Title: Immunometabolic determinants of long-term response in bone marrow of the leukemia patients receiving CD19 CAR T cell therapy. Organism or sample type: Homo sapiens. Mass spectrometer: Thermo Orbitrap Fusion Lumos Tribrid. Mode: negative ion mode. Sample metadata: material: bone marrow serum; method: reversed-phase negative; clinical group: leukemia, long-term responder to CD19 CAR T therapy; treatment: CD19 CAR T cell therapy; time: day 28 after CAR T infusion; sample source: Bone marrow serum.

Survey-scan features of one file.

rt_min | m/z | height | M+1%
10.14 | 578.3024 | 5.6e5 | -
10.14 | 129.0557 | 2.0e5 | -
10.15 | 656.3191 | 7.0e5 | -
10.15 | 340.8595 | 6.3e5 | -
10.15 | 660.2622 | 4.9e5 | -
10.15 | 736.2623 | 4.9e5 | -
10.15 | 737.2618 | 4.7e5 | 75
10.15 | 643.0403 | 2.8e5 | -
10.15 | 786.5661 | 2.5e5 | -
10.16 | 341.8574 | 9.7e5 | -
10.16 | 952.4935 | 4.6e5 | -
10.16 | 880.6054 | 3.7e5 | -
10.16 | 597.3054 | 2.2e5 | -
10.16 | 212.9978 | 2.0e5 | -
10.17 | 102.9335 | 6.8e5 | -
10.17 | 766.5398 | 4.4e5 | -
10.17 | 206.9883 | 2.4e5 | -
10.17 | 389.0226 | 2.4e5 | -
10.18 | 253.0102 | 2.0e5 | -
10.18 | 976.5014 | 2.0e5 | -
10.19 | 625.0501 | 2.6e5 | -
10.19 | 345.8344 | 2.3e5 | -
10.19 | 391.0203 | 2.2e5 | -
10.19 | 465.0368 | 2.1e5 | -
10.20 | 197.0031 | 2.9e5 | -
10.21 | 216.9895 | 2.5e5 | -
10.21 | 441.0364 | 2.4e5 | -
10.21 | 490.7861 | 2.0e5 | -
10.22 | 581.2634 | 1.1e6 | -
10.22 | 575.0538 | 2.6e5 | -
10.22 | 258.9814 | 2.3e5 | -
10.22 | 593.0245 | 2.0e5 | -
10.22 | 116.9957 | 1.8e5 | -
10.23 | 582.2628 | 1.1e6 | 53
10.23 | 342.9829 | 2.8e5 | -
10.24 | 339.2542 | 4.5e5 | -
10.24 | 579.0080 | 2.4e5 | -
10.24 | 293.1792 | 2.4e5 | -
10.25 | 284.2230 | 6.2e5 | -
10.25 | 178.2990 | 5.5e5 | -
10.25 | 573.0373 | 2.6e5 | -
10.26 | 591.0279 | 3.0e5 | -
10.26 | 192.9894 | 2.4e5 | -
10.27 | 489.3589 | 1.1e6 | -
10.27 | 647.0521 | 2.5e5 | -
10.27 | 569.0046 | 2.2e5 | -
10.28 | 713.2615 | 9.8e5 | 63
10.28 | 492.9929 | 2.1e5 | -
10.29 | 1083.6636 | 8.6e5 | 58
10.29 | 279.2327 | 4.2e5 | -
10.29 | 154.9926 | 2.6e5 | -
10.30 | 526.3153 | 1.0e6 | 21
10.30 | 712.2624 | 9.3e5 | -
10.30 | 636.2620 | 9.0e5 | 40
10.30 | 667.2553 | 4.3e5 | -
10.30 | 735.2433 | 3.5e5 | -
10.30 | 1322.8967 | 2.4e5 | -
10.30 | 514.9957 | 2.4e5 | -
10.32 | 466.2931 | 3.6e5 | -
10.32 | 607.0218 | 2.6e5 | -
10.33 | 465.2860 | 4.4e5 | -
10.34 | 391.8398 | 6.6e5 | -
10.34 | 342.2004 | 5.4e5 | -
10.34 | 437.3276 | 2.4e5 | -
10.34 | 581.0049 | 2.3e5 | -
10.35 | 342.8552 | 9.5e5 | -
10.35 | 614.3472 | 8.2e5 | 30
10.35 | 312.1722 | 6.4e5 | -
10.36 | 516.9929 | 2.0e5 | -
10.37 | 192.9288 | 1.1e6 | -
10.37 | 148.9390 | 3.8e5 | -
10.37 | 393.8357 | 3.4e5 | -
10.37 | 159.0073 | 2.0e5 | -
10.37 | 388.9863 | 1.9e5 | -
10.38 | 524.9990 | 2.5e5 | -
10.38 | 212.9978 | 2.4e5 | -
10.38 | 515.0338 | 2.0e5 | -
10.39 | 239.0926 | 9.2e5 | -
10.39 | 389.2698 | 2.9e5 | -
10.39 | 525.0556 | 2.8e5 | -
10.39 | 553.0314 | 2.7e5 | -
10.41 | 461.3278 | 3.0e5 | -
10.41 | 551.0147 | 2.6e5 | -
10.42 | 717.2927 | 4.7e5 | -
10.42 | 977.5054 | 2.6e5 | -
10.42 | 503.0341 | 2.4e5 | -
10.42 | 395.0327 | 1.9e5 | -
10.43 | 481.3538 | 8.9e5 | -
10.44 | 425.3279 | 3.7e5 | -
10.44 | 129.9363 | 2.5e5 | -
10.44 | 605.0262 | 2.2e5 | -
10.44 | 627.0282 | 2.2e5 | -
10.45 | 716.2936 | 4.2e5 | -
10.45 | 148.9188 | 4.2e5 | -
10.45 | 233.0042 | 2.0e5 | -
10.45 | 775.5965 | 1.9e5 | -
10.47 | 388.9860 | 2.2e5 | -
10.47 | 593.0054 | 2.2e5 | -
10.47 | 559.0023 | 2.1e5 | -
10.47 | 495.0460 | 2.0e5 | -
